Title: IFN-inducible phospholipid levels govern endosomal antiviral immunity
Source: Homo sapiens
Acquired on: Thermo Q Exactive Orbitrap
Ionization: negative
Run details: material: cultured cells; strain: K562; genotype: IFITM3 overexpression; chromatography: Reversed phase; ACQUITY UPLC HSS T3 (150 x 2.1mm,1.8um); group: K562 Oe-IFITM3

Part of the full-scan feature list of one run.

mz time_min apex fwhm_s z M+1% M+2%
439.381 12.11 1.2e5 6 1 30 -
497.170 12.11 9.0e4 281 - - -
745.487 12.11 7.7e4 14 1 58 15
683.426 12.11 7.0e4 224 - - -
823.620 12.11 6.9e4 234 - - -
759.503 12.11 5.6e4 13 1 61 -
977.770 12.13 4.5e4 6 - - -
691.540 12.15 3.5e4 168 - - -
312.173 12.18 2.8e5 293 - - -
340.205 12.18 2.1e5 296 - - -
507.375 12.18 3.4e4 142 - - -
819.642 12.20 6.5e4 238 - - -
705.556 12.22 3.2e4 161 1 53 -
697.442 12.25 4.1e4 230 1 54 -
639.487 12.25 3.4e4 7 1 34 -
684.429 12.29 3.9e4 225 1 40 -
654.582 12.34 3.2e4 10 1 47 -
339.328 12.36 2.0e5 7 1 26 -
763.580 12.39 3.2e4 231 - - -
806.630 12.46 5.5e4 231 - - -
396.148 12.48 1.1e5 289 - - -
447.136 12.48 3.2e4 268 1 27 -
805.627 12.57 8.6e4 234 - - -
195.855 12.69 7.0e4 200 - - -
327.192 12.69 3.3e4 270 - - -
209.067 12.71 5.8e4 319 - - -
453.397 12.73 9.3e4 7 1 39 -
197.852 12.83 8.6e4 204 - - -
353.344 12.90 7.6e4 7 - - -
761.585 12.90 5.3e4 24 1 48 -
747.570 12.92 1.3e5 22 1 44 12
709.613 12.92 6.3e4 11 1 55 -
692.623 12.92 4.7e4 11 1 48 -
764.527 12.92 4.7e4 15 1 53 -
199.850 12.94 3.7e4 193 - - -
170.833 13.03 1.4e5 216 - - -
401.132 13.03 4.5e4 303 - - -
369.161 13.06 8.3e4 303 - - -
667.519 13.06 5.4e4 8 1 50 -
168.836 13.08 9.2e4 221 - - -
172.830 13.08 7.9e4 214 - - -
802.564 13.08 5.1e4 33 1 53 -
467.413 13.10 4.1e4 8 - - -
327.114 13.10 3.5e4 278 - - -
748.532 13.24 4.7e4 32 1 61 -
722.516 13.27 4.0e4 15 1 46 -
255.074 13.33 6.2e4 301 - - -
681.535 13.35 3.4e4 9 1 46 -
367.360 13.49 3.0e5 7 1 28 -
599.503 13.49 5.1e4 7 - - -
582.513 13.49 3.8e4 7 - - -
792.558 13.65 4.9e4 13 1 47 -
766.543 13.68 7.4e4 16 1 51 18
481.428 13.87 5.3e4 10 1 42 -
601.519 13.92 3.3e4 8 1 48 -
381.375 13.94 8.5e4 8 1 27 -
716.527 13.99 5.9e4 19 1 42 -
695.550 14.06 4.7e4 8 1 46 -
742.543 14.10 8.6e4 25 1 47 15
830.596 14.13 5.8e4 39 - - -
780.570 14.13 4.4e4 232 - - -
804.580 14.15 1.4e5 34 1 48 17
168.989 14.17 5.5e4 281 - - -
598.519 14.20 5.8e4 7 1 34 -
581.529 14.20 4.3e4 6 - - -
818.597 14.24 7.1e4 42 1 57 -
822.617 14.26 1.1e5 238 - - -
269.089 14.29 6.2e4 322 - - -
750.548 14.36 4.3e4 18 1 51 -
776.563 14.36 3.2e4 18 1 48 58
700.532 14.70 4.1e4 23 1 44 -
395.391 14.74 9.0e4 8 1 32 -
379.158 14.76 9.0e4 280 - - -
421.205 14.76 3.3e4 262 - - -
365.142 14.76 3.3e4 264 - - -
877.667 14.76 3.2e4 210 - - -
843.655 14.76 3.2e4 182 1 66 -
629.550 15.00 1.7e5 7 1 44 -
612.560 15.00 1.2e5 7 1 47 10
626.576 15.00 6.4e4 7 1 40 -
168.002 15.06 8.1e4 157 - - -
393.174 15.13 1.1e5 284 - - -
407.189 15.13 8.9e4 289 1 23 -
744.559 15.15 8.8e4 19 1 46 -
919.715 15.19 3.2e4 210 - - -
832.611 15.26 4.0e4 12 1 47 -
243.954 15.28 7.0e4 9 - - -
919.606 15.28 5.1e4 9 1 71 32
262.977 15.28 5.0e4 55 - - -
184.938 15.28 4.5e4 7 - - -
194.989 15.28 3.9e4 75 - - -
158.975 15.30 2.1e6 8 1 3 -
159.975 15.30 2.5e5 8 - - -
204.941 15.30 2.4e5 7 - - -
341.111 15.30 1.9e5 6 1 14 -
202.940 15.30 1.6e5 18 - - -
201.941 15.30 1.4e5 18 - - -
198.942 15.30 1.3e5 7 - - -
174.002 15.30 1.2e5 6 - - -
156.981 15.30 1.0e5 8 - - -
206.943 15.30 9.4e4 18 - - -
200.940 15.30 8.9e4 7 - - -
203.941 15.30 8.3e4 18 - - -
157.012 15.30 8.1e4 4 - - -
233.931 15.30 6.2e4 6 - - -
230.932 15.30 6.2e4 6 - - -
276.993 15.30 5.3e4 22 - - -
238.933 15.30 4.8e4 6 - - -
387.116 15.30 4.3e4 8 - - -
344.981 15.30 3.9e4 19 - - -
209.005 15.30 3.2e4 20 - - -
234.977 15.33 1.2e6 6 1 5 39
217.004 15.33 9.5e5 6 - - -
235.975 15.33 8.2e5 6 - - -
202.988 15.33 6.5e5 4 - - -
177.968 15.33 3.0e5 4 - - -
174.955 15.33 2.7e5 6 - - -
220.961 15.33 2.3e5 4 - - -
221.959 15.33 2.3e5 4 - - -
240.970 15.33 1.7e5 4 - - -
188.972 15.33 1.6e5 4 - - -
222.956 15.33 8.6e4 4 - - -
176.970 15.33 4.7e4 6 - - -
291.009 15.33 4.1e4 16 - - -
198.897 15.35 4.5e5 7 - - -
174.041 15.35 2.9e5 4 - - -
158.939 15.35 2.0e5 6 - - -
178.945 15.35 1.9e5 4 - - -
176.950 15.35 9.6e4 7 - - -
241.145 15.35 7.2e4 6 - - -
200.945 15.35 7.2e4 4 - - -
165.019 15.35 6.2e4 7 - - -
282.949 15.35 5.4e4 4 - - -
170.046 15.35 4.0e4 6 - - -
196.902 15.37 3.2e5 8 - - -
788.549 15.37 2.9e5 8 1 44 12
256.867 15.37 5.7e4 7 - - -
786.533 15.37 5.2e4 7 1 42 -
254.866 15.37 4.5e4 7 - - -
253.867 15.37 4.0e4 8 - - -
250.868 15.37 3.8e4 7 - - -
701.516 15.37 3.4e4 8 1 57 -
673.485 15.37 3.3e4 8 1 35 -
194.906 15.40 9.2e5 15 - - -
195.906 15.40 1.4e5 15 1 9 34
272.884 15.40 9.7e4 11 - - -
176.895 15.40 6.3e4 11 - - -
317.850 15.40 5.6e4 7 - - -
154.947 15.40 3.3e4 15 - - -
240.871 15.42 2.1e6 11 - - -
238.871 15.42 1.5e6 11 - - -
237.872 15.42 1.4e6 11 - - -
234.873 15.42 1.3e6 11 - - -
236.871 15.42 8.3e5 11 - - -
239.872 15.42 8.3e5 11 - - -
242.873 15.42 8.2e5 11 - - -
272.862 15.42 6.9e5 11 - - -
270.861 15.42 5.0e5 11 - - -
269.862 15.42 4.6e5 11 - - -
266.863 15.42 4.3e5 11 - - -
268.861 15.42 2.9e5 11 - - -
274.864 15.42 2.8e5 11 - - -
271.863 15.42 2.8e5 11 - - -
178.859 15.42 2.2e5 16 - - -
177.860 15.42 2.1e5 16 - - -
242.868 15.42 1.8e5 10 1 23 45
350.840 15.42 1.7e5 10 - - -
176.859 15.42 1.4e5 16 - - -
182.861 15.42 1.3e5 16 - - -
347.840 15.42 1.1e5 8 - - -
182.857 15.42 1.1e5 15 - - -
179.860 15.42 1.1e5 16 - - -
318.850 15.42 1.1e5 8 - - -
348.839 15.42 1.1e5 8 - - -
241.871 15.42 9.7e4 10 - - -
344.841 15.42 9.2e4 10 1 8 74
316.849 15.42 8.8e4 8 - - -
315.850 15.42 8.0e4 8 - - -
312.851 15.42 7.0e4 8 - - -
349.840 15.42 6.4e4 8 - - -
235.873 15.42 5.9e4 11 - - -
191.884 15.42 5.8e4 13 - - -
352.842 15.42 5.5e4 8 - - -
274.858 15.42 5.4e4 11 1 28 14
179.857 15.42 5.1e4 16 - - -
314.849 15.42 5.1e4 8 - - -
211.851 15.42 4.6e4 17 - - -
246.825 15.42 4.4e4 11 - - -
184.859 15.42 4.4e4 17 - - -
215.010 15.42 4.0e4 95 - - -
188.884 15.42 3.8e4 11 - - -
320.853 15.42 3.7e4 8 - - -
181.857 15.42 3.6e4 16 - - -
282.919 15.42 3.4e4 11 - - -
207.879 15.42 3.3e4 15 - - -
162.893 15.44 8.0e5 15 - - -
160.892 15.44 5.4e5 15 1 1 5
159.893 15.44 5.2e5 15 - - -
156.894 15.44 4.8e5 15 - - -
164.895 15.44 3.2e5 15 - - -
180.859 15.44 3.1e5 16 - - -
161.894 15.44 3.1e5 15 - - -
158.893 15.44 3.0e5 12 - - -
204.904 15.44 2.4e5 13 - - -
174.861 15.44 2.0e5 15 - - -
201.905 15.44 1.6e5 13 - - -
198.905 15.44 1.4e5 13 - - -
212.850 15.44 1.3e5 17 - - -
210.849 15.44 9.4e4 16 - - -
209.850 15.44 9.3e4 16 - - -
194.883 15.44 8.3e4 12 - - -
200.904 15.44 8.2e4 13 - - -
262.820 15.44 8.1e4 10 - - -
206.851 15.44 7.9e4 16 - - -
208.849 15.44 6.9e4 16 - - -
180.856 15.44 6.2e4 16 - - -
260.819 15.44 5.8e4 10 - - -
214.852 15.44 5.8e4 17 - - -
192.883 15.44 5.6e4 16 - - -
256.821 15.44 5.2e4 8 - - -
259.820 15.44 4.9e4 10 - - -
192.911 15.44 4.9e4 13 - - -
200.859 15.44 4.9e4 18 - - -
214.847 15.44 4.7e4 18 - - -
216.854 15.44 4.0e4 15 - - -
261.820 15.44 3.4e4 10 - - -
202.903 15.46 1.6e5 13 - - -
206.906 15.46 9.7e4 13 - - -
203.905 15.46 9.2e4 12 - - -
190.888 15.46 8.1e4 13 - - -
161.885 15.46 6.2e4 15 - - -
222.879 15.46 6.0e4 13 - - -
236.894 15.46 5.5e4 13 - - -
164.889 15.46 5.0e4 16 - - -
188.888 15.46 4.8e4 13 - - -
233.895 15.46 4.7e4 10 - - -
184.890 15.46 4.6e4 13 - - -
234.893 15.46 4.0e4 11 - - -
230.896 15.46 3.6e4 11 - - -
189.889 15.46 3.3e4 13 - - -
187.889 15.49 6.1e4 14 - - -
159.885 15.49 4.9e4 15 - - -
155.887 15.49 4.2e4 15 - - -
158.886 15.49 4.2e4 15 - - -
220.878 15.49 3.9e4 14 - - -
219.879 15.49 3.7e4 13 - - -
216.880 15.49 3.3e4 13 - - -
338.990 15.51 2.0e5 12 1 7 3
264.953 15.53 9.9e4 12 - - -
282.959 15.53 4.0e4 54 - - -
178.973 15.56 3.3e4 56 - - -
